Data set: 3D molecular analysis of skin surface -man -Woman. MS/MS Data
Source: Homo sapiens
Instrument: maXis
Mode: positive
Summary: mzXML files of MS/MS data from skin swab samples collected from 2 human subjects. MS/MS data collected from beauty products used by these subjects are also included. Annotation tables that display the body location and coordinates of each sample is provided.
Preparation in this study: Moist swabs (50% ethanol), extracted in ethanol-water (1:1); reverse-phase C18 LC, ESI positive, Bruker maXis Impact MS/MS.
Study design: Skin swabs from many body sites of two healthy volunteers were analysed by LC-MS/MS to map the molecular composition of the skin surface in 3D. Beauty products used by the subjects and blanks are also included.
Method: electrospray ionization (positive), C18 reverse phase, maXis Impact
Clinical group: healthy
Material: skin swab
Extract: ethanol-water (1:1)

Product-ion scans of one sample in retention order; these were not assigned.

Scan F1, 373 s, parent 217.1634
{"MZ": [90.0565, 141.0924, 160.1155, 184.1130, 190.8460, 194.1094, 196.0970, 199.1351, 209.1490, 217.1624],
 "h": [677, 266, 278, 533, 67, 455, 566, 400, 233, 999]}

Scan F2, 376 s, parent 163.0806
{"MZ": [105.0315, 119.0595, 146.0857, 161.1055, 163.0773],
 "h": [523, 90, 268, 220, 999]}

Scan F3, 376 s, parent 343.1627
{"MZ": [96.0569, 105.0342, 106.0342, 125.0948, 141.1301, 162.9838, 163.0757, 164.0912, 240.1797, 255.1039, 311.2391, 327.1857, 328.2022, 341.2674],
 "h": [211, 573, 190, 190, 220, 177, 999, 237, 194, 220, 190, 237, 220, 237]}

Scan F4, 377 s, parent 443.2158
{"MZ": [115.0334, 142.0892, 226.0730, 255.1547, 329.9408, 340.2612, 344.1931, 361.2162, 365.1440, 389.3156, 421.3384, 424.1863, 440.2470, 441.2864],
 "h": [789, 660, 902, 644, 628, 837, 709, 999, 950, 757, 854, 693, 725, 644]}

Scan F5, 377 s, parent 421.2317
{"MZ": [251.1303, 252.1279, 319.1931, 341.2658, 342.2733, 343.2633, 365.1567, 401.2008, 403.2962, 406.3033, 409.1966, 414.2766, 419.2708, 421.2290],
 "h": [147, 137, 180, 999, 345, 129, 187, 133, 147, 129, 158, 183, 309, 737]}

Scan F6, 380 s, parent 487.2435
{"MZ": [107.0509, 155.0892, 171.0589, 222.9698, 224.9611, 302.6826, 365.1501, 383.1586, 384.1493, 406.1650, 419.1720, 426.1844, 427.2862, 442.1949],
 "h": [403, 382, 319, 472, 347, 347, 479, 854, 506, 513, 444, 458, 389, 999]}

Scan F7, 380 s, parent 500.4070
{"MZ": [102.0918, 125.0991, 183.0988, 218.0453, 236.1405, 257.1245, 283.2613, 298.3564, 366.1801, 379.1612, 403.7356, 428.3811, 428.8014, 482.2675],
 "h": [806, 806, 911, 824, 929, 911, 859, 859, 929, 859, 754, 806, 841, 999]}

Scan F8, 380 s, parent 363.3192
{"MZ": [161.8854, 195.1308, 236.0796, 260.1666, 267.1723, 280.1591, 296.1570, 301.1383, 302.1443, 305.2431, 320.0922, 327.2457, 342.1909, 361.2243],
 "h": [311, 369, 386, 495, 336, 470, 445, 311, 319, 378, 353, 369, 361, 999]}

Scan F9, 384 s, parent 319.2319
{"MZ": [125.0546, 138.9610, 149.0980, 163.0396, 175.0329, 215.1429, 254.1890, 256.0963, 256.2078, 299.0271, 299.2887, 301.2196, 303.2350, 317.2062],
 "h": [879, 741, 551, 637, 655, 414, 999, 672, 551, 775, 861, 809, 603, 758]}

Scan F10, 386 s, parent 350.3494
{"MZ": [98.0882, 149.0617, 195.1255, 224.1651, 227.1786, 239.2184, 241.1244, 273.1915, 278.0980, 289.1848, 305.1705, 307.1553, 309.3321, 348.3259],
 "h": [999, 803, 803, 696, 750, 999, 785, 714, 696, 785, 750, 732, 785, 750]}

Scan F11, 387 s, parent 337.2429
{"MZ": [107.0492, 137.0930, 143.0303, 165.8598, 167.1000, 179.8098, 212.0630, 229.0784, 235.0537, 247.2052, 277.0603, 291.1892, 306.1553, 335.2248],
 "h": [762, 796, 745, 897, 762, 965, 745, 948, 745, 779, 999, 931, 982, 762]}

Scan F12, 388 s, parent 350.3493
{"MZ": [133.1443, 137.9753, 147.9849, 207.1392, 223.2097, 279.0647, 281.3300, 290.0147, 305.1845, 309.3276, 321.3152, 326.6524, 333.1443, 344.2044],
 "h": [513, 403, 500, 513, 638, 638, 666, 694, 596, 999, 513, 638, 736, 486]}

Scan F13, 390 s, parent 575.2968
{"MZ": [168.1049, 177.1194, 265.1760, 271.1495, 273.2640, 305.1985, 346.2493, 373.2022, 386.1848, 485.2755, 495.3941, 556.7094, 573.2966, 573.3967],
 "h": [881, 999, 705, 881, 749, 764, 749, 720, 764, 837, 793, 867, 720, 999]}

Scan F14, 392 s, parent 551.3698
{"MZ": [127.0380, 129.1311, 131.0468, 149.1030, 227.1275, 303.1365, 354.6949, 364.1703, 379.2933, 439.1703, 465.2473, 533.5151, 549.3068, 549.3571],
 "h": [718, 418, 454, 554, 427, 427, 463, 527, 427, 436, 999, 436, 772, 672]}

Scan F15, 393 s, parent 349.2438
{"MZ": [206.1034, 243.0409, 243.0844, 267.1562, 271.0870, 289.1576, 303.1989, 307.2180, 313.2787, 346.8528, 347.1271, 347.1790, 347.2249, 347.2643],
 "h": [854, 618, 890, 345, 999, 563, 745, 490, 309, 581, 854, 381, 508, 727]}

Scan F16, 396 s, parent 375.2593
{"MZ": [167.0895, 209.0854, 215.0203, 253.1463, 281.2595, 283.2656, 285.2688, 295.1955, 326.1630, 332.2291, 334.9297, 335.2394, 351.1840, 372.3446],
 "h": [759, 851, 703, 722, 962, 962, 833, 796, 870, 925, 999, 666, 777, 685]}

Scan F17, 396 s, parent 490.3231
{"MZ": [95.0879, 168.1072, 202.1285, 217.1354, 263.1379, 301.2039, 340.3527, 353.1858, 444.2939, 480.3161, 486.7945, 487.3589, 487.8439, 488.3926],
 "h": [778, 830, 713, 752, 636, 688, 895, 752, 713, 674, 713, 740, 662, 999]}

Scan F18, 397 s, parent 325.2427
{"MZ": [151.1512, 208.9790, 214.9417, 225.1225, 256.7307, 257.1900, 269.1605, 281.2063, 282.1281, 305.2086, 306.9774, 323.1476, 323.2555, 325.2382],
 "h": [186, 131, 153, 144, 127, 131, 157, 131, 137, 137, 127, 144, 261, 999]}

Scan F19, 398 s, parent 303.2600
{"MZ": [95.0854, 109.1024, 117.0679, 122.0287, 123.1194, 157.2051, 195.0754, 211.2046, 212.2092, 245.1210, 282.1515, 283.1564, 283.2859, 285.2450],
 "h": [350, 806, 350, 359, 359, 482, 473, 929, 359, 359, 447, 386, 508, 999]}

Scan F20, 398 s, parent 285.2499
{"MZ": [97.9699, 107.0860, 124.1262, 137.1396, 144.0793, 150.1327, 153.1248, 154.0694, 157.1627, 192.1816, 201.1960, 221.2308, 245.8288, 267.2018],
 "h": [999, 968, 546, 765, 749, 624, 546, 640, 780, 624, 780, 718, 609, 640]}

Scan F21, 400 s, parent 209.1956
{"MZ": [146.9868, 151.0901, 158.0622, 171.9035, 175.1964, 191.1799],
 "h": [342, 335, 34, 308, 34, 999]}

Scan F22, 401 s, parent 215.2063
{"MZ": [117.0938, 129.0730, 174.9831, 189.8438, 198.9779, 199.1380, 201.7837, 215.2027],
 "h": [396, 999, 792, 622, 659, 829, 358, 867]}

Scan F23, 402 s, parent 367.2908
{"MZ": [124.0486, 126.9715, 195.0338, 209.0482, 217.1297, 229.0693, 230.9436, 265.1600, 282.9612, 308.6884, 329.1678, 362.8029, 365.2248, 365.2684],
 "h": [647, 492, 521, 507, 577, 760, 633, 577, 521, 633, 886, 563, 591, 999]}

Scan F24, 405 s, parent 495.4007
{"MZ": [126.0426, 133.0858, 134.0921, 177.1135, 178.1278, 213.2250, 221.1353, 253.1781, 257.2454, 283.1703, 301.2705, 327.1980, 451.3714, 493.3181],
 "h": [452, 904, 364, 999, 378, 675, 378, 358, 432, 419, 493, 554, 466, 459]}

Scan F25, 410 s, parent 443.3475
{"MZ": [110.9760, 144.0746, 199.9982, 203.1742, 244.1904, 336.1623, 353.1713, 367.2325, 383.1821, 423.3174, 425.3350, 426.3042, 441.2497, 441.7560],
 "h": [756, 713, 671, 671, 828, 685, 742, 713, 685, 784, 799, 713, 999, 713]}

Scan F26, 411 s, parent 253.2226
{"MZ": [95.0880, 111.1157, 119.0877, 133.1030, 134.8421, 137.0977, 138.1039, 193.1651, 215.1957, 217.1975, 235.1574, 235.2094, 236.2124, 251.1431],
 "h": [172, 193, 172, 239, 193, 433, 179, 172, 169, 999, 193, 552, 179, 190]}

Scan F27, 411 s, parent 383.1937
{"MZ": [237.2188, 310.3095, 325.2010, 337.8502, 341.2161, 343.2209, 353.3546, 359.2183, 360.2345, 366.3939, 373.1944, 381.2933, 381.3268, 381.3738],
 "h": [612, 462, 591, 451, 999, 591, 644, 526, 698, 462, 505, 430, 451, 483]}

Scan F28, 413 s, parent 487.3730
{"MZ": [153.0902, 207.1217, 245.1925, 294.3481, 296.2701, 311.2810, 340.1509, 351.2459, 357.1163, 453.7357, 453.9520, 467.3206, 484.3634, 485.2891],
 "h": [460, 441, 431, 441, 411, 402, 627, 999, 451, 411, 421, 548, 441, 715]}

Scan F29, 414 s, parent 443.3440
{"MZ": [157.0854, 297.2234, 330.2156, 330.6823, 345.2425, 353.3582, 364.0472, 384.0561, 392.8814, 399.3335, 401.2487, 408.9351, 419.7876, 441.3041],
 "h": [690, 793, 866, 984, 734, 705, 793, 734, 705, 734, 896, 837, 749, 999]}

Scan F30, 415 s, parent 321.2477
{"MZ": [111.0808, 151.1121, 167.9629, 171.0878, 177.1325, 203.0550, 239.0952, 253.1877, 258.2093, 263.1945, 275.2066, 279.1535, 319.1551, 319.2218],
 "h": [926, 676, 735, 617, 926, 750, 617, 588, 602, 588, 764, 588, 823, 999]}

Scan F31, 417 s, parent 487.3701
{"MZ": [121.0656, 145.1132, 173.0928, 178.9648, 195.1116, 201.1453, 273.1323, 285.1750, 342.2429, 361.2428, 398.1692, 409.2008, 416.2031, 485.2797],
 "h": [453, 490, 518, 435, 472, 592, 518, 425, 509, 582, 481, 481, 564, 999]}

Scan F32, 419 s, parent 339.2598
{"MZ": [123.1128, 133.0892, 169.0582, 180.9832, 217.0535, 232.0821, 262.1609, 279.1677, 280.1628, 291.2020, 293.2244, 295.1069, 314.6894, 337.1093],
 "h": [693, 741, 741, 629, 838, 709, 935, 999, 983, 741, 677, 629, 677, 677]}

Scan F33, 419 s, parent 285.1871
{"MZ": [93.0517, 93.0709, 114.1004, 124.1085, 150.1401, 206.1950, 224.2128, 224.9077, 242.2134, 243.2304, 251.7584, 265.2569, 269.2488, 283.1569],
 "h": [675, 558, 675, 753, 662, 649, 999, 493, 986, 584, 480, 649, 415, 467]}

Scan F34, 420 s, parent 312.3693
{"MZ": [97.9855, 111.1207, 135.0455, 155.1038, 161.1092, 161.9970, 205.8265, 219.2021, 239.2399, 268.9028, 269.2005, 271.2018, 310.2534, 310.7829],
 "h": [811, 905, 999, 811, 980, 867, 905, 811, 924, 867, 849, 924, 961, 829]}

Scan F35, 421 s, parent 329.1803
{"MZ": [108.0955, 137.1327, 143.1113, 153.1323, 197.1463, 219.2051, 221.1038, 237.2262, 245.8946, 255.2345, 269.1855, 285.1751, 286.2856, 297.1653],
 "h": [999, 683, 816, 633, 833, 649, 799, 766, 732, 749, 666, 666, 799, 649]}

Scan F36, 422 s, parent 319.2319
{"MZ": [119.0726, 124.9926, 135.0064, 145.1637, 205.0338, 247.2008, 270.7828, 275.1756, 276.1074, 277.1864, 279.1699, 293.2605, 299.2515, 317.2082],
 "h": [786, 704, 704, 852, 672, 786, 999, 934, 835, 737, 917, 786, 753, 802]}

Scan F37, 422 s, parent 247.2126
{"MZ": [100.9911, 110.9803, 117.0724, 131.0015, 137.1025, 163.1187, 171.1088, 177.1618, 178.1008, 191.1433, 212.1386, 229.2171, 230.1944, 245.0995],
 "h": [452, 431, 463, 421, 389, 536, 400, 473, 568, 473, 421, 431, 589, 999]}

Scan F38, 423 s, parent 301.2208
{"MZ": [111.0829, 149.1371, 186.1492, 193.1568, 211.1048, 219.2139, 221.2280, 226.1450, 237.2127, 238.2222, 285.2355, 285.2893, 286.2212, 299.3201],
 "h": [633, 832, 649, 699, 699, 649, 999, 716, 816, 766, 683, 883, 633, 666]}

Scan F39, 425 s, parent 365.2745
{"MZ": [126.9715, 138.9799, 140.0000, 218.0926, 262.1415, 285.1430, 286.1403, 303.1401, 324.1358, 326.1611, 331.2689, 344.1637, 363.2453, 363.2986],
 "h": [585, 548, 573, 560, 731, 682, 926, 487, 560, 999, 597, 524, 853, 621]}

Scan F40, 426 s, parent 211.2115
{"MZ": [95.0873, 95.1113, 103.0553, 109.1015, 109.1200, 110.1055, 111.1163, 124.1175, 124.9969, 137.1317, 156.1390, 193.2066, 195.1339, 196.9967],
 "h": [440, 509, 300, 849, 110, 460, 390, 999, 420, 669, 470, 260, 569, 50]}

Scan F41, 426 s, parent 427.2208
{"MZ": [190.9889, 223.1145, 273.6950, 293.2193, 302.7037, 311.2883, 313.2016, 330.3604, 359.2245, 363.0910, 384.2044, 384.3058, 385.1583, 425.2173],
 "h": [710, 768, 782, 869, 666, 724, 985, 840, 941, 710, 811, 854, 999, 695]}

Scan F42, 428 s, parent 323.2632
{"MZ": [121.1006, 125.0947, 131.0833, 133.0868, 153.1001, 165.0737, 184.1669, 193.0156, 207.1218, 259.9036, 261.1853, 277.2138, 303.1053, 321.1936],
 "h": [818, 908, 799, 745, 745, 890, 872, 781, 999, 836, 872, 872, 836, 745]}

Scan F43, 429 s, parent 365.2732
{"MZ": [109.0680, 161.0661, 163.1082, 208.0364, 226.9626, 241.1891, 255.0561, 279.1609, 287.1273, 323.1904, 333.2965, 335.1994, 347.2450, 363.2453],
 "h": [745, 830, 999, 728, 864, 796, 694, 728, 728, 728, 694, 745, 830, 779]}

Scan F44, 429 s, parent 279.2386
{"MZ": [106.0751, 145.0987, 147.1224, 151.1243, 161.1343, 167.1094, 173.1319, 195.1395, 205.2044, 209.1545, 221.2308, 232.1214, 244.2137, 277.1727],
 "h": [670, 531, 500, 542, 999, 563, 467, 531, 510, 531, 467, 467, 807, 457]}

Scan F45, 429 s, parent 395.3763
{"MZ": [117.0765, 121.1006, 135.0038, 141.9611, 165.1837, 198.1393, 248.2372, 275.2748, 286.1805, 313.1800, 327.3035, 349.7014, 377.3186, 393.2961],
 "h": [494, 571, 571, 483, 670, 725, 560, 483, 461, 483, 516, 494, 648, 999]}

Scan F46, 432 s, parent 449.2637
{"MZ": [167.0355, 256.0836, 301.1439, 306.1235, 309.1848, 319.1886, 325.2436, 369.1108, 369.2969, 370.3004, 380.0841, 385.2502, 427.2698, 447.3029],
 "h": [140, 116, 145, 158, 129, 140, 155, 145, 999, 448, 153, 124, 124, 161]}

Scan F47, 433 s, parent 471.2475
{"MZ": [140.0705, 142.9397, 155.1433, 193.9901, 214.1342, 274.1791, 311.2600, 357.8276, 384.2003, 433.2308, 437.2997, 439.2203, 455.3502, 469.3323],
 "h": [518, 398, 518, 416, 629, 500, 490, 453, 472, 407, 407, 416, 398, 999]}

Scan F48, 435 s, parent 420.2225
{"MZ": [147.9896, 155.9475, 179.8336, 203.1456, 236.1684, 255.2468, 291.1645, 311.1828, 336.1766, 361.1658, 375.2730, 378.3326, 401.3521, 420.2162],
 "h": [160, 245, 160, 230, 235, 245, 240, 180, 240, 200, 305, 230, 180, 999]}

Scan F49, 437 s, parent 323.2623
{"MZ": [77.0454, 170.9212, 193.1347, 208.1170, 245.0993, 277.1428, 285.2758, 287.1916, 289.8011, 291.8102, 313.3176, 321.2407, 321.2794, 323.2577],
 "h": [166, 155, 198, 230, 147, 202, 163, 155, 147, 155, 151, 539, 186, 999]}

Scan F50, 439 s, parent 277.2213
{"MZ": [105.0712, 133.1030, 134.0575, 166.0886, 167.1088, 179.1459, 181.1385, 184.0886, 237.1115, 238.0471, 239.1999, 273.1323, 274.8618, 275.1621],
 "h": [813, 999, 508, 999, 779, 592, 186, 779, 559, 745, 576, 508, 423, 626]}

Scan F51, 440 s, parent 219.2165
{"MZ": [91.0545, 93.0690, 95.0880, 100.8730, 107.0860, 121.1094, 123.1248, 137.1313, 141.9920, 149.1006, 163.1518, 216.2099, 217.1049, 217.2646],
 "h": [100, 206, 325, 306, 262, 281, 312, 300, 237, 262, 231, 162, 999, 87]}

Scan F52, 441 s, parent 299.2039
{"MZ": [107.0861, 133.1030, 167.1489, 169.1230, 175.1674, 187.0191, 219.2095, 220.2168, 229.1266, 237.2181, 238.2288, 253.2182, 254.2204, 271.2292],
 "h": [425, 358, 507, 373, 410, 403, 365, 395, 358, 999, 388, 790, 358, 403]}

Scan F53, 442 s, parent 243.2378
{"MZ": [104.0760, 139.1105, 149.1321, 167.1451, 183.0936, 185.0998, 187.1633, 194.1232, 196.0826, 201.1791, 215.2569, 223.1026, 231.7517, 232.1124],
 "h": [626, 686, 775, 760, 641, 626, 626, 820, 760, 611, 850, 596, 999, 880]}

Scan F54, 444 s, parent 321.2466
{"MZ": [133.0639, 147.1242, 151.1145, 153.1322, 176.0746, 179.1440, 209.1114, 227.7398, 254.8052, 260.9056, 278.2341, 299.1856, 319.1302, 319.2273],
 "h": [462, 574, 999, 574, 524, 524, 587, 574, 637, 662, 487, 574, 450, 500]}

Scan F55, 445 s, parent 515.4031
{"MZ": [173.1479, 214.1199, 217.0771, 221.1482, 237.2189, 335.2217, 346.1863, 397.2676, 398.2766, 441.5094, 447.9684, 512.3505, 513.3561, 513.4185],
 "h": [206, 162, 181, 174, 203, 168, 174, 244, 250, 174, 200, 212, 999, 171]}

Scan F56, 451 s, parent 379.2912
{"MZ": [105.0753, 142.9875, 163.9865, 258.1742, 289.2594, 299.1445, 321.2545, 334.2604, 342.7917, 347.3203, 350.1820, 357.2823, 377.2541, 377.3117],
 "h": [692, 628, 487, 589, 589, 999, 589, 525, 487, 615, 513, 654, 525, 577]}

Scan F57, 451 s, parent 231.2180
{"MZ": [79.0798, 100.9570, 101.0930, 112.9914, 134.1060, 135.1173, 152.0899, 173.1086, 178.1272, 209.7538, 211.1367, 224.0639, 229.0965, 229.2652],
 "h": [741, 918, 322, 322, 548, 773, 870, 805, 934, 677, 999, 870, 531, 805]}

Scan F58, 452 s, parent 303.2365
{"MZ": [84.0652, 107.0737, 132.9905, 141.1633, 226.0013, 237.1207, 246.0754, 269.1410, 273.7741, 301.1251],
 "h": [396, 565, 528, 999, 170, 848, 717, 660, 113, 754]}

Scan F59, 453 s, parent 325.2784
{"MZ": [158.8863, 193.1677, 199.0227, 231.2218, 232.1517, 236.0064, 237.2156, 237.2616, 285.1453, 308.1885, 311.1688, 313.2083, 323.1476, 323.1833],
 "h": [757, 580, 628, 773, 999, 467, 709, 548, 644, 741, 837, 596, 773, 612]}

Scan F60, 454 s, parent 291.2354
{"MZ": [142.1248, 149.0131, 159.9744, 160.1336, 161.1394, 193.0875, 201.0888, 211.9499, 274.2121, 275.2016, 289.1543],
 "h": [208, 134, 219, 999, 171, 246, 331, 139, 246, 160, 171]}

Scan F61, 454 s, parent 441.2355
{"MZ": [143.0635, 149.9035, 192.1540, 285.1782, 316.2154, 333.1985, 341.0840, 393.2956, 399.1862, 407.3549, 425.3676, 438.3116, 439.2722, 439.3501],
 "h": [806, 967, 774, 741, 757, 757, 709, 725, 741, 741, 790, 790, 774, 999]}

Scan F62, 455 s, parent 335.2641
{"MZ": [177.0821, 224.0995, 224.1948, 233.1322, 273.1092, 281.7171, 289.2355, 291.2325, 292.7151, 295.2127, 303.6843, 319.1923, 333.1537, 333.2389],
 "h": [293, 278, 316, 443, 293, 285, 338, 323, 270, 278, 285, 330, 406, 999]}

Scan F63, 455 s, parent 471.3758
{"MZ": [153.0238, 173.8974, 188.1611, 199.1350, 203.1825, 243.2365, 251.1650, 255.0085, 424.1330, 435.3210, 468.3141, 468.3841, 469.2329, 469.2933],
 "h": [981, 908, 726, 944, 999, 835, 745, 854, 726, 854, 745, 726, 818, 927]}

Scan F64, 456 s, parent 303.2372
{"MZ": [118.0756, 119.0833, 133.0937, 180.8519, 219.2166, 255.2214, 301.1405],
 "h": [326, 836, 428, 999, 958, 775, 795]}

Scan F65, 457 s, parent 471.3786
{"MZ": [123.0774, 123.9488, 134.1081, 173.0743, 213.1161, 271.1689, 314.3786, 319.2065, 331.2252, 375.1998, 404.2999, 419.0823, 462.6988, 469.3815],
 "h": [666, 608, 724, 652, 536, 608, 550, 739, 565, 492, 521, 637, 507, 999]}

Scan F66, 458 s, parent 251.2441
{"MZ": [97.0639, 107.0880, 119.0898, 151.1389, 156.0817, 161.1318, 163.1490, 211.1220, 212.0976, 233.2276, 233.2507, 234.9284, 236.7437, 249.0688],
 "h": [291, 304, 443, 337, 331, 304, 318, 298, 337, 999, 390, 311, 291, 318]}

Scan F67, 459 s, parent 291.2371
{"MZ": [91.0563, 102.0918, 106.0833, 113.0780, 142.1224, 157.9820, 160.1330, 239.0305, 257.2251, 273.2177, 289.1432],
 "h": [265, 281, 224, 224, 229, 224, 999, 219, 125, 130, 265]}

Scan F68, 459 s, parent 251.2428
{"MZ": [121.1181, 135.1148, 149.1321, 163.1463, 195.8043, 233.1625, 233.2235, 234.2301, 245.9504, 249.1473, 251.2419],
 "h": [229, 843, 467, 279, 344, 319, 999, 205, 254, 237, 606]}

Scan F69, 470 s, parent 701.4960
{"MZ": [107.0882, 294.2116, 335.1921, 351.2960, 373.2710, 376.7858, 391.2026, 401.2230, 540.3544, 563.0374, 658.0480, 668.9257, 671.4708, 685.4719],
 "h": [689, 675, 703, 633, 633, 675, 633, 886, 858, 633, 999, 647, 886, 759]}

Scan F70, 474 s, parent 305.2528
{"MZ": [147.0662, 195.1336, 200.9617, 279.2705, 287.1204, 302.1254, 303.0601, 303.1155],
 "h": [999, 852, 720, 352, 617, 529, 558, 382]}

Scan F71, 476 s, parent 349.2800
{"MZ": [207.0904, 218.1897, 269.1672, 291.1375, 291.1646, 302.3368, 302.8942, 304.7083, 313.2894, 337.6709, 347.1236, 347.1644, 347.2513, 347.3095],
 "h": [397, 489, 387, 540, 530, 387, 571, 428, 489, 510, 459, 438, 999, 438]}

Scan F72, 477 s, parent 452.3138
{"MZ": [158.0371, 249.1914, 272.6950, 309.2236, 333.1804, 354.1105, 381.3092, 382.2914, 395.2913, 412.1569, 444.3581, 449.2896, 449.3239, 450.4313],
 "h": [450, 441, 468, 396, 414, 531, 747, 630, 576, 432, 450, 513, 999, 495]}

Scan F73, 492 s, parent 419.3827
{"MZ": [116.0601, 117.0937, 121.1027, 167.0535, 169.1953, 195.1247, 227.2366, 253.1938, 285.2688, 285.2923, 303.2161, 308.0032, 321.0473, 375.3423],
 "h": [713, 874, 820, 820, 713, 927, 660, 660, 713, 589, 802, 945, 999, 713]}

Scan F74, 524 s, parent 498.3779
{"MZ": [117.0899, 121.8989, 195.1029, 228.1682, 246.1917, 257.1923, 258.1912, 286.2120, 289.1681, 315.2342, 325.1714, 373.2820, 404.2393, 405.2362],
 "h": [273, 165, 243, 294, 248, 999, 157, 613, 302, 283, 162, 162, 157, 184]}

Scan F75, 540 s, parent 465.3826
{"MZ": [75.1082, 243.9444, 252.8012, 270.9754, 314.2337, 314.9891, 335.1664, 361.2007, 379.1418, 382.2754, 418.7399, 463.2807, 463.3495, 463.7757],
 "h": [301, 287, 342, 287, 342, 315, 267, 308, 260, 362, 260, 999, 294, 267]}

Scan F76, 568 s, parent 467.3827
{"MZ": [131.1069, 135.0058, 158.0867, 217.0851, 271.9849, 294.9283, 315.2430, 345.2268, 366.0919, 368.1587, 373.3240, 393.3341, 434.2825, 465.7464],
 "h": [549, 999, 732, 591, 507, 563, 535, 507, 507, 577, 605, 619, 619, 619]}

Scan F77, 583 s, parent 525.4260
{"MZ": [252.1784, 276.1003, 307.2249, 417.3770, 419.2249, 440.2010, 460.9582, 522.3079, 522.3547, 522.4035, 522.6202, 522.9539, 523.3475, 523.5996],
 "h": [444, 414, 565, 434, 424, 595, 464, 494, 999, 424, 726, 555, 656, 525]}

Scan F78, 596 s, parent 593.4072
{"MZ": [136.0092, 219.9568, 226.9536, 270.9740, 281.0093, 324.8992, 456.8612, 513.2906, 559.4002, 559.8994, 560.3995, 562.1972, 565.4010, 590.4495],
 "h": [169, 158, 158, 169, 162, 176, 176, 176, 999, 827, 475, 158, 176, 165]}

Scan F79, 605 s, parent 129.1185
{"MZ": [96.8268, 98.7693, 99.2901, 103.7493, 111.1059, 112.0834, 120.6199, 129.1170],
 "h": [50, 308, 166, 400, 216, 325, 475, 999]}

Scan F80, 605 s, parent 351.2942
{"MZ": [102.0878, 147.1290, 160.1336, 161.1343, 174.0181, 184.0156, 218.1761, 223.0906, 225.8157, 266.1065, 289.3403, 304.3156, 349.1831, 351.2900],
 "h": [213, 199, 270, 265, 298, 204, 464, 189, 189, 189, 194, 260, 218, 999]}

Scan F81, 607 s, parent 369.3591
{"MZ": [119.0871, 133.1037, 135.1122, 147.1161, 149.1311, 161.1323, 175.1533, 179.1803, 203.1897, 215.1797, 243.2099, 257.2294, 259.2429, 313.2889],
 "h": [423, 590, 598, 999, 904, 802, 437, 503, 459, 554, 627, 685, 780, 437]}

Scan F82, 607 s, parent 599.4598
{"MZ": [135.1008, 213.1741, 227.0583, 242.1868, 257.2760, 271.2076, 271.7064, 297.7516, 300.2278, 300.7328, 329.2498, 461.2569, 595.9216, 596.8970],
 "h": [757, 715, 537, 568, 673, 999, 621, 631, 515, 537, 936, 557, 526, 547]}

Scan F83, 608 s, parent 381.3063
{"MZ": [106.9480, 107.9733, 135.0068, 137.0020, 226.1057, 245.2298, 255.9589, 258.1386, 279.1939, 313.0248, 343.2929, 379.2812, 379.3355, 381.3012],
 "h": [218, 352, 327, 224, 102, 237, 224, 275, 237, 192, 237, 141, 243, 999]}

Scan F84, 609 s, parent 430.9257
{"MZ": [158.9647, 178.0230, 226.9539, 227.9617, 249.9961, 252.9627, 276.0442, 289.9875, 362.9204, 365.1117, 397.2531, 397.7451, 429.1719, 429.3275],
 "h": [182, 208, 999, 229, 177, 219, 182, 172, 265, 177, 239, 177, 208, 562]}
